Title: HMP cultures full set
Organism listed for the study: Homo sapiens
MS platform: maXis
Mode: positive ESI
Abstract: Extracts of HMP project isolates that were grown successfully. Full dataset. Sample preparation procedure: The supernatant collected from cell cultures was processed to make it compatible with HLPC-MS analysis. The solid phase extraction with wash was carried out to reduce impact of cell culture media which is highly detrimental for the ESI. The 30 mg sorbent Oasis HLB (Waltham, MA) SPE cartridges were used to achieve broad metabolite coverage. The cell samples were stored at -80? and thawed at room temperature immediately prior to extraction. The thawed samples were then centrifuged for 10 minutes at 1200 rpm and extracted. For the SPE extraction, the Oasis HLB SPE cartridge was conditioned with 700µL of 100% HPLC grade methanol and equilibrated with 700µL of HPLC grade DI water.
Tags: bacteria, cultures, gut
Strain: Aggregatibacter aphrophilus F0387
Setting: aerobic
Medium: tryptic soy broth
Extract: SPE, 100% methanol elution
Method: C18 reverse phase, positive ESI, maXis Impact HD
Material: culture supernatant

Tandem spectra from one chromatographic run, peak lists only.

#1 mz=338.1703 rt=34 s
84.0369 (100%)
86.0893 (39%)
102.0479 (79%)
112.0818 (24%)
130.0448 (76%)
148.0553 (71%)
156.1215 (11%)
199.1116 (12%)
207.1080 (11%)
241.0801 (38%)
241.1250 (21%)
258.1538 (30%)
259.0934 (25%)
286.1517 (53%)

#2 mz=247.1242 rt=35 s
84.0738 (24%)
86.0885 (65%)
104.0448 (55%)
105.0509 (21%)
110.0203 (11%)
116.0637 (100%)
132.0948 (12%)
156.0735 (19%)
166.0809 (14%)
187.1059 (21%)
199.1032 (16%)
201.1218 (60%)
212.0883 (16%)
247.1227 (33%)

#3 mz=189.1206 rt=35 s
86.0887 (50%)
87.0942 (5%)
118.9563 (3%)
132.0971 (100%)
133.1010 (6%)
141.0628 (3%)
143.1131 (67%)
166.1007 (4%)
179.0322 (2%)
189.1205 (32%)

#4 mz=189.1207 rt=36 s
86.0875 (22%)
87.0919 (5%)
105.9602 (4%)
132.0708 (4%)
132.0971 (100%)
132.1380 (3%)
143.1121 (55%)
145.0112 (3%)
150.9480 (3%)
153.0618 (8%)
171.1107 (5%)
189.1208 (24%)

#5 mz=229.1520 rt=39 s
86.0878 (45%)
130.0798 (2%)
132.0958 (2%)
163.0349 (1%)
167.0890 (1%)
171.1061 (2%)
181.0888 (1%)
181.9719 (1%)
183.1148 (1%)
183.1461 (5%)
204.9684 (1%)
206.0417 (1%)
211.1039 (2%)
229.1517 (100%)

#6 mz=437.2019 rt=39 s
119.0434 (5%)
136.0688 (25%)
137.0706 (3%)
201.1213 (5%)
203.0997 (100%)
204.1053 (6%)
207.1111 (10%)
208.1154 (3%)
235.1058 (4%)

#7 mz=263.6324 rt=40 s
84.0360 (86%)
86.0878 (29%)
102.0476 (8%)
110.0641 (100%)
111.0666 (8%)
141.0589 (12%)
143.1109 (9%)
169.0565 (6%)
199.1098 (14%)
210.1017 (7%)
227.1103 (47%)
228.1137 (7%)
251.1470 (6%)
255.1280 (8%)

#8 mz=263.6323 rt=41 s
83.0519 (7%)
84.0353 (98%)
86.0877 (33%)
102.0472 (11%)
110.0640 (100%)
141.0604 (10%)
143.1115 (6%)
166.0578 (8%)
169.0540 (6%)
199.1112 (8%)
210.1022 (6%)
227.1109 (56%)
228.1157 (6%)
255.1272 (8%)

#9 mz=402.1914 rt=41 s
84.0366 (35%)
84.0728 (100%)
102.0467 (37%)
129.0971 (27%)
130.0440 (45%)
148.0553 (79%)
185.0865 (24%)
217.0809 (22%)
235.0898 (54%)
314.1296 (24%)
332.1425 (40%)
373.1700 (24%)
384.6740 (20%)
393.1840 (20%)

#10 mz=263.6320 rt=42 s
84.0359 (76%)
86.0893 (28%)
102.0471 (19%)
110.0645 (100%)
138.0614 (8%)
143.1108 (11%)
144.0735 (11%)
157.1276 (16%)
199.1140 (9%)
209.1005 (16%)
210.0971 (11%)
227.1105 (52%)
228.1151 (13%)
234.1212 (8%)

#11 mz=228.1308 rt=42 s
85.0327 (10%)
86.0887 (13%)
113.0257 (3%)
113.1001 (11%)
116.0630 (5%)
141.0968 (40%)
169.0936 (13%)
211.1038 (100%)
212.1077 (11%)

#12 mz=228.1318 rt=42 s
85.0328 (7%)
86.0867 (10%)
96.0738 (7%)
113.0282 (6%)
113.1000 (14%)
116.0646 (13%)
141.0977 (34%)
142.1003 (4%)
169.0932 (14%)
183.1459 (4%)
211.1048 (100%)
212.1081 (12%)
228.1319 (5%)

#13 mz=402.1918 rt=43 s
84.0366 (27%)
84.0719 (100%)
86.0884 (20%)
102.0475 (19%)
129.0972 (36%)
130.0431 (41%)
148.0525 (66%)
173.0880 (18%)
235.0864 (31%)
240.1296 (24%)
258.1380 (18%)
279.6900 (18%)
285.1481 (20%)
332.1379 (36%)

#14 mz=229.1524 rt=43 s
85.0288 (1%)
86.0885 (10%)
113.1005 (2%)
116.0638 (12%)
141.0973 (6%)
169.0928 (3%)
181.0865 (1%)
183.1436 (4%)
196.0840 (1%)
211.1052 (20%)
212.1058 (2%)
213.1129 (1%)
229.1524 (100%)

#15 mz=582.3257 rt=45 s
84.0357 (4%)
84.0723 (17%)
129.0601 (4%)
129.0967 (57%)
130.1008 (5%)
195.1121 (5%)
212.1026 (3%)
215.1347 (7%)
222.1205 (3%)
240.0968 (2%)
240.1319 (11%)
241.1343 (2%)
368.1942 (4%)
582.3249 (100%)

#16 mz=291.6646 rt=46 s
84.0358 (100%)
84.0732 (30%)
118.0772 (31%)
120.0723 (30%)
129.0617 (11%)
129.0979 (96%)
130.0942 (9%)
191.1090 (12%)
212.0993 (15%)
215.1355 (49%)
216.1409 (13%)
240.1335 (29%)
260.1456 (54%)
283.1567 (12%)

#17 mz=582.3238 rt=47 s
84.0367 (1%)
84.0718 (7%)
129.0592 (3%)
129.0956 (30%)
130.1002 (2%)
215.1360 (9%)
216.1404 (1%)
240.0973 (1%)
240.1330 (4%)
343.2316 (2%)
351.1645 (2%)
368.1902 (5%)
465.2419 (2%)
582.3226 (100%)

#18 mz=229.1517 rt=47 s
86.0878 (96%)
110.0629 (4%)
116.0629 (100%)
117.0624 (8%)
132.0974 (38%)
134.0567 (4%)
136.9478 (4%)
141.0236 (4%)
169.1266 (4%)
191.0957 (5%)
192.0490 (6%)
193.1537 (5%)
219.0184 (4%)
229.1522 (88%)

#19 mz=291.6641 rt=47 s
84.0363 (69%)
84.0703 (32%)
118.0804 (50%)
120.0741 (37%)
129.0955 (100%)
130.0993 (13%)
139.0805 (14%)
191.1150 (50%)
215.1336 (44%)
219.1064 (29%)
223.1130 (14%)
240.1301 (33%)
260.1469 (45%)
283.1508 (22%)

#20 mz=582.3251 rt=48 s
84.0354 (2%)
84.0724 (5%)
129.0586 (2%)
129.0964 (28%)
130.1002 (2%)
215.1355 (10%)
240.1303 (5%)
343.2344 (2%)
351.1639 (3%)
368.1917 (5%)
465.2464 (2%)
564.3130 (2%)
565.3000 (1%)
582.3237 (100%)

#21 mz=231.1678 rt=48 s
84.0683 (3%)
86.0886 (100%)
87.0912 (5%)
108.9632 (4%)
111.0828 (3%)
112.0666 (3%)
116.0601 (9%)
117.0691 (5%)
123.0814 (4%)
132.0968 (4%)
169.1293 (4%)
185.1622 (9%)
186.1631 (3%)
231.1676 (23%)

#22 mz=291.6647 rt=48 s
84.0355 (73%)
84.0713 (43%)
85.0436 (11%)
118.0781 (24%)
120.0742 (27%)
129.0969 (100%)
130.0471 (11%)
132.0956 (11%)
215.1325 (31%)
228.0952 (11%)
240.0972 (13%)
240.1371 (26%)
260.1447 (31%)
283.1504 (11%)

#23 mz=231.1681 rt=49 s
86.0883 (100%)
87.0933 (5%)
103.0403 (2%)
117.0697 (5%)
118.0800 (12%)
129.0938 (2%)
137.0262 (3%)
183.1055 (3%)
185.1607 (3%)
212.1045 (4%)
214.1428 (2%)
231.1690 (19%)

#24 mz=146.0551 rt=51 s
91.0457 (14%)
117.0522 (7%)
118.0591 (79%)
119.0625 (7%)
146.0554 (100%)

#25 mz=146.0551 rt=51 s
91.0462 (11%)
92.0514 (3%)
117.0509 (7%)
118.0584 (74%)
119.0614 (5%)
146.0552 (100%)

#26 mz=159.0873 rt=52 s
78.9851 (1%)
89.9293 (1%)
115.0473 (4%)
116.0450 (1%)
117.0520 (12%)
118.0568 (3%)
124.9953 (1%)
128.0482 (1%)
130.0591 (13%)
131.0656 (3%)
132.0750 (25%)
142.0574 (9%)
143.0669 (3%)
159.0878 (100%)

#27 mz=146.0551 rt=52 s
91.0462 (11%)
117.0484 (9%)
118.0584 (100%)
119.0605 (5%)
120.0652 (2%)
134.0314 (2%)
143.0314 (2%)
144.0882 (2%)
146.0558 (94%)

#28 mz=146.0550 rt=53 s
91.0473 (19%)
104.0015 (2%)
105.0507 (2%)
106.0338 (4%)
117.0516 (13%)
118.0590 (92%)
119.0617 (4%)
122.0186 (3%)
128.0417 (2%)
130.0811 (3%)
133.0831 (3%)
144.0693 (5%)
146.0544 (100%)

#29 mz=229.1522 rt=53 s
84.0366 (39%)
85.0401 (4%)
86.0886 (22%)
105.9288 (4%)
116.0646 (95%)
118.0801 (57%)
119.0852 (5%)
138.0831 (6%)
155.1124 (5%)
163.9412 (4%)
183.1089 (100%)
184.1129 (18%)
211.1053 (24%)
229.1524 (45%)

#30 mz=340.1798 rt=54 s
84.0365 (16%)
86.0886 (24%)
110.0650 (100%)
115.0802 (12%)
130.0453 (15%)
147.0708 (25%)
155.0884 (39%)
227.0994 (32%)
244.1268 (64%)
249.0937 (12%)
266.1236 (41%)
288.1046 (19%)
305.1376 (29%)
323.1470 (38%)

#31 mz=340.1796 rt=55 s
86.0881 (19%)
110.0648 (100%)
130.0446 (15%)
147.0714 (37%)
155.0886 (36%)
176.0797 (10%)
227.0993 (50%)
244.1256 (69%)
245.1318 (10%)
249.0959 (17%)
266.1230 (43%)
288.1078 (18%)
305.1354 (16%)
323.1455 (56%)

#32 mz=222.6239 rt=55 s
84.0354 (52%)
85.0251 (7%)
85.0382 (7%)
86.0883 (21%)
102.0518 (7%)
115.0789 (14%)
130.0442 (100%)
165.0506 (11%)
166.0806 (6%)
173.1272 (49%)
178.0842 (30%)
184.0925 (8%)
199.1030 (7%)
201.1186 (17%)

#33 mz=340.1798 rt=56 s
84.0364 (16%)
86.0883 (22%)
110.0645 (87%)
130.0449 (21%)
147.0716 (53%)
155.0887 (29%)
227.1007 (54%)
244.1275 (100%)
249.0959 (22%)
266.1232 (53%)
288.1063 (16%)
305.1360 (15%)
323.1462 (59%)
324.1493 (12%)

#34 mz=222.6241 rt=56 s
84.0344 (72%)
85.0401 (6%)
86.0891 (28%)
102.0503 (13%)
115.0819 (15%)
130.0441 (100%)
136.0907 (14%)
138.1237 (8%)
147.0708 (6%)
166.1207 (14%)
167.1219 (7%)
173.1257 (28%)
174.1277 (12%)
211.1422 (7%)

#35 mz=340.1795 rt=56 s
86.0881 (22%)
110.0647 (74%)
115.0793 (13%)
130.0431 (12%)
147.0711 (42%)
155.0886 (34%)
227.1004 (40%)
244.1269 (100%)
245.1287 (10%)
249.0965 (9%)
266.1252 (43%)
288.1081 (15%)
305.1322 (11%)
323.1453 (56%)

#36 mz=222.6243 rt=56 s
84.0362 (79%)
86.0873 (45%)
107.9305 (12%)
115.0791 (16%)
120.0758 (12%)
129.0883 (14%)
130.0440 (100%)
136.0910 (14%)
147.0672 (12%)
173.1284 (46%)
177.1112 (11%)
178.0885 (18%)
183.1481 (11%)
201.1210 (45%)

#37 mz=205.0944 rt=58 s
115.0465 (10%)
117.0536 (4%)
118.0588 (26%)
130.0619 (6%)
132.0754 (7%)
142.0611 (8%)
143.0665 (15%)
144.0770 (17%)
146.0551 (47%)
159.0871 (9%)
170.0558 (5%)
188.0679 (100%)
189.0712 (13%)
205.0982 (4%)

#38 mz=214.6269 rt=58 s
84.0352 (100%)
85.0200 (13%)
85.0370 (12%)
86.0888 (38%)
101.0602 (18%)
102.0486 (21%)
115.0814 (36%)
128.0933 (29%)
130.0451 (87%)
143.9934 (14%)
147.0695 (25%)
157.1271 (65%)
170.9876 (14%)
185.1243 (26%)

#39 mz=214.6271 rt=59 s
84.0374 (100%)
86.0862 (37%)
97.0561 (9%)
102.0488 (9%)
115.0798 (12%)
130.0447 (84%)
149.9376 (10%)
157.1315 (52%)
158.1340 (12%)
165.0959 (8%)
185.1169 (10%)
186.0879 (11%)
203.2282 (8%)
213.1169 (8%)

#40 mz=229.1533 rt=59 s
86.0875 (65%)
105.0615 (13%)
115.0849 (10%)
116.0645 (100%)
126.8296 (7%)
132.0946 (11%)
145.9273 (7%)
148.9738 (6%)
155.1574 (6%)
163.9474 (11%)
164.9886 (6%)
181.0948 (23%)
181.9458 (9%)
229.1519 (69%)

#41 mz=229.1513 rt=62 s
86.0879 (72%)
116.0640 (100%)
117.0650 (9%)
125.0643 (15%)
141.9556 (11%)
152.0590 (11%)
163.9352 (14%)
173.0403 (9%)
173.1287 (11%)
174.9724 (9%)
181.9495 (9%)
186.9539 (9%)
216.0921 (10%)
229.1510 (52%)

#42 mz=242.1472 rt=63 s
84.0355 (33%)
84.0705 (5%)
86.0863 (5%)
90.9691 (6%)
98.0491 (4%)
129.0586 (18%)
151.0759 (5%)
197.1252 (100%)
198.1302 (11%)
217.1307 (5%)
225.0871 (7%)
225.1186 (61%)
226.1208 (9%)
242.1466 (7%)

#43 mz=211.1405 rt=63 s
86.0857 (22%)
98.0555 (3%)
114.0844 (8%)
120.0781 (3%)
133.0534 (3%)
138.1264 (3%)
140.1337 (4%)
154.0674 (4%)
165.0746 (3%)
165.1111 (3%)
183.1473 (15%)
188.1114 (4%)
194.0529 (3%)
211.1412 (100%)

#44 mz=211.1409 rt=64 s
86.0869 (16%)
98.0225 (5%)
111.1096 (4%)
114.0841 (6%)
126.1035 (4%)
139.1243 (5%)
143.9950 (6%)
149.1043 (6%)
153.0462 (4%)
154.0677 (13%)
155.1360 (8%)
178.0494 (5%)
183.1484 (9%)
211.1405 (100%)

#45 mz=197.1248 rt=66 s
84.0375 (6%)
98.9643 (7%)
100.0685 (8%)
102.9412 (7%)
114.0497 (4%)
118.9302 (4%)
120.0699 (5%)
124.1099 (5%)
137.0241 (6%)
139.9895 (6%)
154.0697 (11%)
167.0579 (4%)
169.1302 (17%)
197.1228 (100%)

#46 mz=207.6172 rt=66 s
84.0363 (76%)
86.0894 (31%)
115.0802 (16%)
130.0442 (100%)
131.0432 (12%)
143.1118 (30%)
144.1139 (11%)
150.0711 (9%)
156.1001 (10%)
167.0283 (10%)
171.1078 (36%)
184.0793 (12%)
189.0710 (20%)
199.1082 (14%)

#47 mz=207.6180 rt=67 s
84.0366 (69%)
85.0384 (17%)
86.0884 (36%)
87.0921 (17%)
101.0491 (15%)
115.0787 (36%)
130.0446 (100%)
131.0486 (19%)
143.1122 (71%)
151.0386 (19%)
171.1051 (32%)
181.0928 (15%)
187.8417 (14%)
189.0679 (22%)

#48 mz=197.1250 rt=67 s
87.0905 (7%)
110.0560 (6%)
112.1083 (4%)
115.9493 (5%)
116.0642 (5%)
127.0818 (5%)
129.0926 (4%)
130.0436 (7%)
153.0591 (5%)
154.0661 (12%)
169.1278 (15%)
170.1351 (4%)
192.9800 (5%)
197.1237 (100%)

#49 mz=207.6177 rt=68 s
84.0359 (82%)
84.0785 (14%)
84.9530 (16%)
86.0889 (28%)
115.0780 (42%)
116.0622 (17%)
130.0444 (100%)
143.1144 (61%)
145.0790 (19%)
154.0922 (15%)
168.0940 (15%)
177.1025 (13%)
184.0435 (14%)
205.1031 (13%)

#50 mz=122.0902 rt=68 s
77.0306 (3%)
79.0455 (7%)
94.0630 (2%)
105.0118 (3%)
105.0628 (100%)
105.1078 (3%)
106.0664 (11%)
106.8660 (2%)
108.0173 (4%)
122.0902 (27%)

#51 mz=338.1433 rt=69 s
84.0361 (52%)
102.0404 (32%)
130.0435 (57%)
136.0325 (21%)
148.0552 (73%)
158.0947 (26%)
181.0541 (59%)
187.1001 (25%)
199.0679 (45%)
207.0975 (23%)
217.0840 (51%)
245.0724 (100%)
298.1350 (30%)
332.1447 (28%)

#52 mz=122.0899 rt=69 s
79.0459 (12%)
95.0393 (4%)
104.8872 (2%)
105.0624 (100%)
105.9247 (3%)
106.0662 (4%)
122.0916 (27%)

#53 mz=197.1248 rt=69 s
98.0447 (3%)
119.0657 (5%)
120.0001 (4%)
124.1085 (4%)
125.1057 (3%)
139.0739 (6%)
152.0620 (5%)
153.0626 (6%)
154.0732 (7%)
155.0221 (4%)
169.1255 (10%)
180.0629 (4%)
185.1281 (5%)
197.1244 (100%)

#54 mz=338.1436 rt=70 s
84.0355 (87%)
102.0473 (100%)
130.0426 (74%)
148.0555 (64%)
157.0926 (31%)
167.0738 (43%)
185.0874 (32%)
187.0968 (17%)
199.0672 (57%)
199.1015 (17%)
217.0806 (44%)
227.0607 (31%)
245.0747 (86%)
298.1382 (23%)

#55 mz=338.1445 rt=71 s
84.0365 (100%)
85.0374 (25%)
102.0471 (45%)
130.0415 (38%)
148.0557 (56%)
157.0916 (21%)
167.0768 (19%)
181.0592 (33%)
185.0882 (13%)
199.0680 (25%)
217.0780 (16%)
235.0911 (13%)
245.0730 (44%)
332.1426 (18%)

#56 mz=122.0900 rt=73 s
79.0436 (7%)
103.0482 (11%)
104.0031 (5%)
105.0376 (5%)
105.0630 (100%)
106.0633 (9%)
116.9591 (4%)
122.0874 (19%)

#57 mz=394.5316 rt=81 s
84.0397 (29%)
102.0501 (42%)
110.0653 (100%)
120.0741 (28%)
130.0438 (46%)
148.0571 (46%)
178.1314 (34%)
203.0801 (20%)
223.1555 (27%)
244.1232 (18%)
247.1388 (20%)
295.1240 (25%)
376.1936 (64%)
376.6879 (20%)

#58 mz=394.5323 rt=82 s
84.0362 (98%)
102.0471 (44%)
110.0649 (50%)
129.0961 (30%)
130.0456 (27%)
136.0701 (23%)
148.0560 (100%)
157.0973 (25%)
178.1296 (34%)
223.1538 (45%)
235.0899 (39%)
246.1258 (32%)
330.1820 (32%)
376.1897 (63%)

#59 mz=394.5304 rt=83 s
84.0353 (74%)
102.0469 (34%)
110.0652 (82%)
129.0982 (40%)
130.0449 (50%)
148.0547 (100%)
187.0889 (27%)
217.0798 (47%)
223.1532 (57%)
240.1327 (34%)
246.1180 (69%)
247.1253 (25%)
251.1546 (43%)
274.8162 (22%)

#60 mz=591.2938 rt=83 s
110.0656 (44%)
129.0989 (21%)
157.0924 (14%)
178.1283 (22%)
223.1503 (14%)
239.1443 (12%)
251.1495 (18%)
332.1426 (41%)
390.1238 (10%)
460.2536 (18%)
517.7594 (11%)
518.2755 (10%)
583.2631 (10%)
591.2925 (100%)

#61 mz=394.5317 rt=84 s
84.0362 (77%)
102.0454 (68%)
110.0632 (41%)
129.0927 (30%)
130.0449 (100%)
148.0541 (36%)
178.1300 (38%)
199.0686 (27%)
223.1533 (58%)
246.1196 (44%)
251.1457 (53%)
274.1121 (38%)
275.1492 (27%)
376.1899 (74%)

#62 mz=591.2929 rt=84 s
101.0968 (10%)
110.0614 (13%)
129.0942 (15%)
178.1311 (36%)
181.1082 (9%)
223.1549 (45%)
245.1056 (12%)
251.1428 (14%)
332.1467 (48%)
426.2234 (10%)
460.7542 (13%)
518.2664 (18%)
587.6901 (10%)
591.2913 (100%)

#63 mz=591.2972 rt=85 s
110.0661 (12%)
111.0683 (9%)
138.1226 (8%)
157.0931 (10%)
178.1273 (14%)
203.1008 (8%)
204.0682 (10%)
206.1243 (7%)
223.1539 (16%)
245.1074 (10%)
329.1901 (7%)
332.1471 (28%)
474.7485 (9%)
591.2983 (100%)

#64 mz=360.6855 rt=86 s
84.0353 (12%)
84.0704 (23%)
110.0631 (67%)
116.0642 (100%)
129.0952 (16%)
143.1104 (19%)
199.1367 (10%)
289.1562 (41%)
312.1626 (16%)
333.0440 (11%)
335.1147 (12%)
343.1865 (10%)
355.1554 (11%)
360.6859 (71%)

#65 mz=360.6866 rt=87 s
84.0373 (29%)
84.0704 (21%)
86.0860 (21%)
110.0641 (74%)
116.0642 (94%)
129.0961 (45%)
156.0720 (16%)
189.1215 (20%)
198.1244 (14%)
228.0825 (12%)
251.1459 (14%)
289.1578 (19%)
359.1356 (30%)
360.6834 (100%)

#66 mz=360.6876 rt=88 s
86.0888 (25%)
102.0437 (18%)
110.0666 (46%)
116.0641 (100%)
120.0771 (21%)
124.0531 (14%)
129.0968 (41%)
176.1100 (25%)
235.1205 (18%)
244.1306 (14%)
253.1198 (14%)
291.0365 (15%)
344.6780 (16%)
360.6842 (68%)

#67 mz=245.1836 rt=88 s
86.0883 (100%)
98.0601 (12%)
102.0843 (22%)
115.0434 (12%)
129.1017 (10%)
132.0902 (10%)
154.0751 (12%)
158.9696 (11%)
175.0209 (13%)
196.0484 (11%)
199.1765 (15%)
217.1334 (12%)
236.0849 (16%)
245.1829 (45%)

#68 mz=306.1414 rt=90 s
84.0354 (13%)
118.0604 (16%)
128.0574 (13%)
129.0950 (38%)
130.0560 (13%)
144.0725 (21%)
146.0546 (33%)
159.0815 (19%)
188.0657 (100%)
205.0948 (61%)
243.0598 (12%)
260.1384 (15%)
284.1458 (42%)
306.1417 (54%)

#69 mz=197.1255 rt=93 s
85.0299 (1%)
98.0517 (7%)
99.0604 (1%)
100.0678 (7%)
124.1060 (6%)
141.1362 (2%)
152.1051 (1%)
153.0617 (2%)
153.1427 (1%)
154.0685 (8%)
155.0732 (1%)
169.1283 (13%)
180.0986 (1%)
197.1261 (100%)

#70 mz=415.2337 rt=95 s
159.0846 (5%)
169.1300 (5%)
183.1417 (9%)
197.1243 (11%)
219.1073 (100%)
220.1159 (4%)
229.1559 (4%)
237.1206 (42%)
238.1209 (4%)
256.1447 (7%)
316.1877 (13%)
327.2108 (4%)
335.0894 (5%)
369.2318 (4%)

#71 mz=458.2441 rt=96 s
84.0775 (18%)
86.0882 (67%)
129.0960 (34%)
136.0704 (48%)
176.1130 (19%)
197.1248 (37%)
203.0987 (94%)
217.1187 (43%)
245.1149 (19%)
261.1194 (64%)
262.1197 (22%)
360.6864 (100%)
361.1873 (38%)
391.7226 (20%)

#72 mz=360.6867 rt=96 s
84.0342 (9%)
84.0722 (13%)
110.0645 (42%)
116.0639 (100%)
117.0669 (6%)
129.0950 (29%)
176.1136 (8%)
226.1132 (7%)
253.1247 (6%)
289.1552 (33%)
303.1534 (11%)
312.1593 (7%)
317.0963 (7%)
360.6874 (90%)

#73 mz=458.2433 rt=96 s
84.0726 (19%)
86.0871 (30%)
116.0589 (26%)
129.0954 (21%)
197.1273 (35%)
203.0979 (100%)
215.1426 (27%)
217.1354 (22%)
261.1258 (28%)
262.1163 (18%)
343.1978 (19%)
356.1817 (20%)
360.6843 (79%)
456.3078 (30%)

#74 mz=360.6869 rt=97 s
84.0357 (12%)
84.0722 (6%)
86.0868 (6%)
110.0643 (27%)
111.0669 (5%)
116.0642 (86%)
117.0683 (5%)
129.0967 (17%)
253.1272 (5%)
289.1579 (34%)
303.1544 (10%)
312.1550 (5%)
355.1585 (6%)
360.6862 (100%)

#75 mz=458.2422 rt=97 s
84.0731 (34%)
129.0986 (24%)
131.1113 (19%)
136.0715 (18%)
203.0983 (100%)
217.1082 (17%)
226.1257 (18%)
240.1303 (20%)
242.1479 (20%)
261.1198 (17%)
356.1850 (31%)
360.6839 (75%)
361.1796 (39%)
458.2456 (19%)

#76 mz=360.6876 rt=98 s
84.0712 (7%)
86.0890 (14%)
110.0648 (65%)
111.0627 (8%)
116.0648 (93%)
117.0685 (7%)
129.0977 (33%)
176.1151 (10%)
226.1183 (9%)
239.1490 (5%)
289.1573 (39%)
303.1556 (19%)
355.1591 (5%)
360.6864 (100%)

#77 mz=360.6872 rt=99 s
84.0369 (9%)
84.0732 (28%)
86.0873 (25%)
110.0640 (69%)
116.0644 (100%)
129.0978 (39%)
172.1160 (7%)
176.1135 (14%)
181.0603 (8%)
235.1199 (10%)
289.1576 (33%)
303.1553 (10%)
351.6811 (8%)
360.6872 (79%)

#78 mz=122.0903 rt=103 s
79.0476 (14%)
92.0533 (4%)
96.9879 (4%)
99.9422 (3%)
104.0431 (4%)
105.0342 (5%)
105.0635 (100%)
106.0651 (14%)
115.9312 (4%)
118.9892 (5%)
119.0140 (6%)
122.0905 (11%)

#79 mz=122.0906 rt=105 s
79.0479 (3%)
103.0483 (12%)
105.0257 (9%)
105.0626 (100%)
106.0703 (4%)
112.0405 (3%)
122.0936 (12%)

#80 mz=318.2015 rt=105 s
86.0883 (42%)
102.0469 (11%)
116.0612 (23%)
120.0754 (10%)
136.0704 (20%)
142.0808 (10%)
148.0515 (10%)
173.1251 (100%)
199.1086 (8%)
199.1773 (39%)
201.1192 (19%)
245.0848 (13%)
286.1571 (11%)
287.1602 (9%)

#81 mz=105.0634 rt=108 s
79.0282 (12%)
86.9952 (14%)
88.0148 (14%)
103.0495 (5%)
105.0638 (100%)

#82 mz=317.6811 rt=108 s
86.0901 (92%)
129.0959 (100%)
136.0726 (88%)
142.0811 (43%)
147.0656 (46%)
159.1120 (49%)
171.0959 (49%)
173.1246 (86%)
199.1785 (65%)
227.0982 (51%)
244.1269 (42%)
255.1096 (54%)
256.1651 (36%)
286.1642 (82%)

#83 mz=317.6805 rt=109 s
84.0371 (15%)
84.0735 (18%)
86.0884 (22%)
102.0454 (14%)
129.0968 (50%)
130.0428 (19%)
136.0704 (100%)
147.0718 (14%)
159.1099 (13%)
244.1271 (52%)
256.1591 (12%)
286.1636 (34%)
292.1634 (12%)
309.1686 (12%)

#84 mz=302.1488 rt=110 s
86.0893 (11%)
98.0833 (7%)
116.0626 (21%)
130.1008 (7%)
137.0778 (7%)
146.0560 (26%)
157.1296 (30%)
158.1324 (7%)
185.1223 (21%)
188.0693 (13%)
201.1304 (8%)
205.0914 (18%)
285.1476 (8%)
302.1451 (100%)

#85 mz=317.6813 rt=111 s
84.0732 (22%)
91.0465 (13%)
119.0412 (12%)
129.0966 (51%)
130.0442 (17%)
136.0704 (100%)
137.0753 (10%)
147.0718 (20%)
159.1078 (23%)
187.1040 (13%)
227.1001 (29%)
244.1284 (70%)
286.1632 (10%)
292.1659 (21%)

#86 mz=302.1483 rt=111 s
86.0870 (59%)
116.0632 (22%)
119.0643 (13%)
140.0471 (14%)
144.0750 (20%)
146.0511 (14%)
157.1298 (100%)
159.0926 (20%)
166.9911 (15%)
185.1272 (40%)
188.0663 (46%)
205.0931 (62%)
231.1643 (13%)
256.1469 (13%)

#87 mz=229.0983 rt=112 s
125.0642 (23%)
153.1012 (5%)
181.0940 (100%)
182.0966 (7%)
212.0434 (2%)
229.0968 (52%)

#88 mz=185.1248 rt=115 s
86.0878 (24%)
112.1047 (11%)
114.0847 (8%)
116.0023 (6%)
126.0744 (6%)
140.1055 (9%)
142.9512 (5%)
143.9893 (5%)
157.1282 (24%)
159.0130 (4%)
159.1297 (6%)
167.9525 (5%)
176.8864 (5%)
185.1243 (100%)

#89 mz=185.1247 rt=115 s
86.0873 (33%)
87.0889 (5%)
112.1067 (5%)
113.0023 (4%)
114.0857 (11%)
128.9476 (3%)
140.1012 (14%)
157.1296 (13%)
159.0289 (3%)
159.9658 (4%)
161.9610 (4%)
164.0183 (4%)
173.0975 (6%)
185.1240 (100%)

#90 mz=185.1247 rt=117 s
84.0706 (4%)
86.0884 (52%)
98.0521 (2%)
112.1068 (6%)
128.9312 (3%)
140.1011 (13%)
144.8930 (2%)
157.1292 (17%)
157.7989 (2%)
163.9332 (2%)
166.9482 (2%)
173.0743 (2%)
181.9397 (2%)
185.1233 (100%)

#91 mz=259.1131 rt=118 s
84.0334 (94%)
84.0715 (91%)
86.0875 (100%)
120.0770 (68%)
121.0156 (91%)
156.0750 (65%)
176.0195 (74%)
198.1215 (68%)
200.9346 (68%)
211.0447 (71%)
219.0189 (79%)
237.9016 (59%)
241.0811 (65%)
257.2502 (62%)
